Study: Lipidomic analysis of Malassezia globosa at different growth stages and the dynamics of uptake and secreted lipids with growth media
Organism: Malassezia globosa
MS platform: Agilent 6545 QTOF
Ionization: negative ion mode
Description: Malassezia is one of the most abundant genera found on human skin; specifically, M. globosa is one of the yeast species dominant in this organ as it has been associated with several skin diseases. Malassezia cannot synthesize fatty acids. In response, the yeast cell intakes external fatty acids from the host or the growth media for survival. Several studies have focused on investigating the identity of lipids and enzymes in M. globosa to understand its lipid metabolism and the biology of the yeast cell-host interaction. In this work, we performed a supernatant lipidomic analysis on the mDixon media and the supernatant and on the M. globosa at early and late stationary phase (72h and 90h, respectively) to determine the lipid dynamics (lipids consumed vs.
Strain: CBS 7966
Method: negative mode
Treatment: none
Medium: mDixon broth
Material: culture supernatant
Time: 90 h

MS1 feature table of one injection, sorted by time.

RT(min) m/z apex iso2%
14.83 104.001 1.0e3 -
14.84 221.024 1.1e3 -
14.84 112.007 1.7e3 -
14.84 173.010 1.4e3 -
14.84 159.022 9.9e2 -
14.87 207.010 1.3e3 -
14.87 275.017 9.4e2 -
14.87 284.270 9.4e2 -
14.87 174.828 9.1e2 -
14.89 160.009 1.1e3 -
14.90 231.014 1.1e3 -
14.93 202.999 1.1e3 -
14.93 149.004 1.5e3 -
14.97 128.002 1.4e3 -
14.97 244.029 9.2e2 -
14.98 175.873 9.2e2 -
15.01 159.021 1.1e3 -
15.01 257.937 9.4e2 -
15.01 262.038 9.0e2 -
15.02 129.004 1.0e3 -
15.03 202.002 9.2e2 -
15.04 247.061 1.5e3 -
15.04 275.020 9.3e2 -
15.06 220.012 1.0e3 -
15.07 107.024 1.6e3 -
15.08 128.999 2.0e3 -
15.08 182.988 1.4e3 -
15.09 177.017 1.2e3 -
15.09 529.322 9.6e2 -
15.09 218.053 9.1e2 -
15.09 207.010 1.7e3 -
15.10 174.024 1.8e3 -
15.10 429.303 1.6e3 -
15.10 559.329 1.5e3 -
15.11 248.971 1.9e3 -
15.11 245.029 1.0e3 -
15.12 503.320 1.1e3 -
15.12 248.025 1.8e3 -
15.12 415.321 1.2e3 -
15.12 989.235 1.2e3 -
15.12 220.027 1.2e3 -
15.13 231.012 1.3e3 -
15.13 335.013 1.2e3 -
15.13 221.025 1.1e3 -
15.13 200.024 9.4e2 -
15.13 417.323 1.6e3 -
15.13 729.618 1.5e3 -
15.13 1027.868 1.1e3 -
15.14 234.027 1.5e3 -
15.14 202.999 1.1e3 -
15.14 293.179 2.1e3 -
15.15 146.013 2.0e3 -
15.16 326.189 1.2e3 -
15.16 746.615 1.7e3 -
15.16 529.323 1.3e3 -
15.17 451.294 1.7e3 -
15.17 247.024 1.6e3 -
15.17 1175.779 1.3e3 -
15.17 475.307 1.0e3 -
15.17 458.318 9.6e2 -
15.18 459.316 1.3e3 -
15.18 118.996 1.1e3 -
15.18 471.382 9.2e2 -
15.18 112.007 1.7e3 -
15.18 165.041 1.1e3 -
15.19 223.028 1.1e3 -
15.19 218.032 1.5e3 -
15.19 202.999 1.1e3 -
15.20 104.001 1.2e3 -
15.21 217.034 1.0e3 -
15.21 191.016 1.9e3 -
15.21 561.491 1.2e3 -
15.21 607.461 9.6e2 -
15.22 148.007 1.2e3 -
15.23 160.010 9.1e2 -
15.23 190.020 1.7e3 -
15.23 461.330 1.2e3 -
15.24 102.005 1.1e3 -
15.25 955.971 1.8e3 -
15.25 249.021 1.6e3 -
15.25 104.021 1.2e3 -
15.25 429.285 9.9e2 -
15.26 177.001 1.5e3 -
15.26 262.039 1.4e3 -
15.26 230.014 1.1e3 -
15.26 443.351 1.0e3 -
15.27 201.056 9.5e2 -
15.28 462.313 1.2e3 -
15.29 189.022 1.0e3 -
15.32 245.027 9.8e2 -
15.33 207.011 1.2e3 -
15.34 190.019 1.5e3 -
15.35 104.021 1.2e3 -
15.37 189.022 9.1e2 -
15.38 234.026 1.1e3 -
15.39 116.026 9.5e2 -
15.39 159.023 9.6e2 -
15.43 218.032 1.7e3 -
15.43 102.005 9.9e2 -
15.45 461.327 9.1e2 -
15.46 219.013 1.0e3 -
15.49 159.023 9.3e2 -
15.50 246.065 1.3e3 -
15.50 161.005 1.2e3 -
15.52 156.014 1.6e3 -
15.53 132.868 1.5e3 -
15.54 263.035 1.0e3 -
15.55 206.016 1.6e3 -
15.55 532.317 9.5e2 -
15.56 105.017 1.7e3 -
15.56 149.005 1.7e3 -
15.57 556.370 9.5e2 -
15.59 203.034 1.1e3 -
15.61 148.008 1.1e3 -
15.61 429.286 9.6e2 -
15.62 177.002 1.3e3 -
15.64 219.028 1.6e3 -
15.64 501.326 9.3e2 -
15.65 175.874 1.3e3 -
15.65 1241.283 9.7e2 -
15.66 239.061 1.6e3 -
15.66 1243.279 1.0e3 -
15.66 168.836 1.0e3 -
15.67 165.041 1.2e3 -
15.68 1242.284 1.0e3 -
15.68 462.312 9.7e2 -
15.69 223.028 1.3e3 -
15.69 247.025 1.6e3 -
15.69 415.322 1.3e3 -
15.69 162.007 1.1e3 -
15.69 223.029 9.7e2 -
15.69 217.035 9.1e2 -
15.70 193.012 1.2e3 -
15.70 102.005 1.2e3 -
15.70 969.007 9.7e2 -
15.72 132.013 1.8e3 -
15.73 134.894 1.2e3 -
15.73 265.149 9.6e2 -
15.74 1153.267 1.3e3 -
15.74 176.020 9.6e2 -
15.74 529.322 1.1e3 -
15.75 1154.266 1.9e3 47
15.76 177.016 1.4e3 -
15.78 136.862 1.1e3 -
15.78 116.025 1.0e3 -
15.78 231.012 1.2e3 -
15.79 503.322 9.8e2 -
15.81 161.004 1.3e3 -
15.82 219.049 1.3e3 -
15.83 235.022 1.2e3 -
15.83 186.956 1.1e3 -
15.83 193.012 1.2e3 -
15.84 247.024 1.1e3 -
15.87 231.013 9.3e2 -
15.88 657.395 2.3e3 -
15.88 200.059 1.0e3 -
15.89 1107.279 1.4e3 67
15.89 415.324 1.0e3 -
15.90 109.041 1.3e3 -
15.90 125.899 1.1e3 -
15.90 529.322 1.0e3 -
15.91 158.024 9.9e2 -
15.91 161.004 1.2e3 -
15.92 118.996 9.6e2 -
15.93 148.008 1.2e3 -
15.94 116.928 1.5e3 -
15.96 255.233 1.2e3 -
15.97 218.052 9.7e2 -
15.98 246.064 1.1e3 -
15.99 558.333 1.6e3 -
15.99 104.021 1.1e3 -
16.00 145.049 1.4e3 -
16.00 221.008 9.9e2 -
16.01 102.005 1.0e3 -
16.03 472.313 1.0e3 -
16.04 160.009 9.7e2 -
16.05 134.894 1.1e3 -
16.05 202.999 9.4e2 -
16.06 257.937 1.1e3 -
16.09 128.001 1.2e3 -
16.10 200.059 9.2e2 -
16.11 335.011 1.5e3 -
16.11 609.560 1.0e3 -
16.13 129.021 2.1e3 -
16.14 142.925 1.1e3 -
16.14 501.307 1.1e3 -
16.14 529.321 1.0e3 -
16.14 168.836 9.1e2 -
16.15 335.013 1.1e3 -
16.15 186.956 9.8e2 -
16.15 558.335 1.1e3 -
16.16 159.021 9.7e2 -
16.17 501.324 1.2e3 -
16.18 161.004 1.8e3 -
16.18 415.320 1.1e3 -
16.20 231.013 9.7e2 -
16.20 221.024 9.6e2 -
16.23 177.016 9.9e2 -
16.24 234.026 1.4e3 -
16.24 155.017 1.0e3 -
